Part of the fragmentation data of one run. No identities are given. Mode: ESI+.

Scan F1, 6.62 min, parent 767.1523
mz=195.0027 int=85; mz=765.4630 int=51; mz=767.1537 int=1000

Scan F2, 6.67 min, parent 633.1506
mz=73.0468 int=23; mz=223.0619 int=23; mz=225.0439 int=60; mz=286.0091 int=54; mz=287.0085 int=64; mz=299.0619 int=70; mz=300.0652 int=34; mz=301.0596 int=72; mz=355.0685 int=100; mz=356.0725 int=88; mz=357.0672 int=157; mz=358.0681 int=60; mz=359.0661 int=23; mz=361.0306 int=34; mz=362.0242 int=36; mz=372.0998 int=23; mz=631.4141 int=23; mz=633.1511 int=1000

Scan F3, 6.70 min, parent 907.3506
mz=886.3792 int=9; mz=907.3498 int=1000

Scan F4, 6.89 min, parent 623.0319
mz=289.9440 int=49; mz=331.9531 int=83; mz=351.9598 int=62; mz=353.9548 int=38; mz=393.9719 int=145; mz=413.9767 int=107; mz=415.9719 int=113; mz=455.9845 int=143; mz=457.9857 int=42; mz=475.9933 int=157; mz=477.9887 int=305; mz=540.0053 int=813; mz=541.0070 int=115; mz=558.0162 int=283; mz=623.0311 int=1000

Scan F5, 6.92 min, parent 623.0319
mz=269.9346 int=39; mz=289.9426 int=58; mz=331.9535 int=68; mz=351.9590 int=67; mz=393.9701 int=194; mz=413.9763 int=122; mz=415.9709 int=127; mz=455.9876 int=164; mz=457.9847 int=61; mz=475.9949 int=200; mz=477.9903 int=309; mz=540.0054 int=858; mz=541.0052 int=89; mz=558.0164 int=331; mz=623.0319 int=1000

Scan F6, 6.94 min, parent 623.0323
mz=287.9478 int=41; mz=289.9441 int=69; mz=290.9266 int=42; mz=331.9536 int=101; mz=333.9465 int=38; mz=351.9602 int=75; mz=353.9582 int=42; mz=393.9699 int=149; mz=413.9767 int=122; mz=415.9733 int=125; mz=455.9867 int=174; mz=457.9841 int=55; mz=475.9917 int=187; mz=477.9885 int=322; mz=540.0068 int=812; mz=541.0073 int=86; mz=558.0159 int=263; mz=623.0322 int=1000

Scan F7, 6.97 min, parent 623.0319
mz=125.9913 int=49; mz=289.9410 int=43; mz=331.9540 int=92; mz=351.9578 int=65; mz=353.9554 int=57; mz=373.9634 int=38; mz=393.9714 int=168; mz=413.9769 int=128; mz=415.9712 int=118; mz=455.9862 int=177; mz=457.9848 int=53; mz=475.9936 int=189; mz=477.9904 int=305; mz=540.0058 int=850; mz=541.0085 int=100; mz=558.0178 int=267; mz=559.0194 int=43; mz=623.0312 int=1000

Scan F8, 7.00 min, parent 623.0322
mz=269.9378 int=50; mz=289.9445 int=54; mz=311.9470 int=44; mz=331.9547 int=104; mz=351.9593 int=69; mz=393.9700 int=200; mz=413.9768 int=117; mz=415.9729 int=150; mz=455.9871 int=203; mz=457.9846 int=60; mz=475.9934 int=195; mz=477.9889 int=301; mz=478.9865 int=48; mz=540.0057 int=920; mz=541.0096 int=102; mz=558.0158 int=305; mz=559.0182 int=43; mz=623.0320 int=1000

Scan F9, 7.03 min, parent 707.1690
mz=223.0635 int=39; mz=225.0417 int=49; mz=285.0114 int=54; mz=287.0122 int=47; mz=300.0625 int=46; mz=301.0637 int=41; mz=355.0696 int=83; mz=356.0689 int=108; mz=357.0681 int=145; mz=358.0672 int=43; mz=359.0256 int=30; mz=360.0298 int=32; mz=361.0211 int=85; mz=432.0864 int=32; mz=563.5038 int=490; mz=564.5045 int=286; mz=565.5088 int=55; mz=707.1689 int=1000

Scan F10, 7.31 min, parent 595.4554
mz=313.2028 int=104; mz=593.4049 int=46; mz=595.4579 int=1000

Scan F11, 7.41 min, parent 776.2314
mz=73.0472 int=80; mz=167.0559 int=88; mz=223.0637 int=293; mz=225.0451 int=132; mz=281.0528 int=124; mz=285.0088 int=208; mz=297.0834 int=198; mz=299.0623 int=434; mz=301.0612 int=93; mz=355.0685 int=1000; mz=356.0703 int=376; mz=357.0710 int=139; mz=359.0298 int=343; mz=360.0317 int=107; mz=371.1013 int=327; mz=372.0978 int=85; mz=429.0871 int=224; mz=445.1188 int=113

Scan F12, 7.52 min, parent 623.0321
mz=287.9482 int=46; mz=289.9430 int=78; mz=331.9533 int=100; mz=351.9598 int=60; mz=353.9569 int=50; mz=393.9732 int=167; mz=395.9666 int=41; mz=413.9772 int=127; mz=415.9743 int=126; mz=455.9874 int=181; mz=457.9836 int=58; mz=475.9937 int=168; mz=477.9890 int=319; mz=478.9902 int=45; mz=540.0051 int=883; mz=541.0076 int=104; mz=558.0172 int=351; mz=623.0323 int=1000

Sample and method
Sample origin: Escherichia coli
MS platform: impact HD
Extract: methanol-water (4:1)
Genotype: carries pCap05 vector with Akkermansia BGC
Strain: BL21
Title: Akkermansia muciniphila BGC cloned vector
Tags: Gut microbiome, Akkermansia muciniphila
Repository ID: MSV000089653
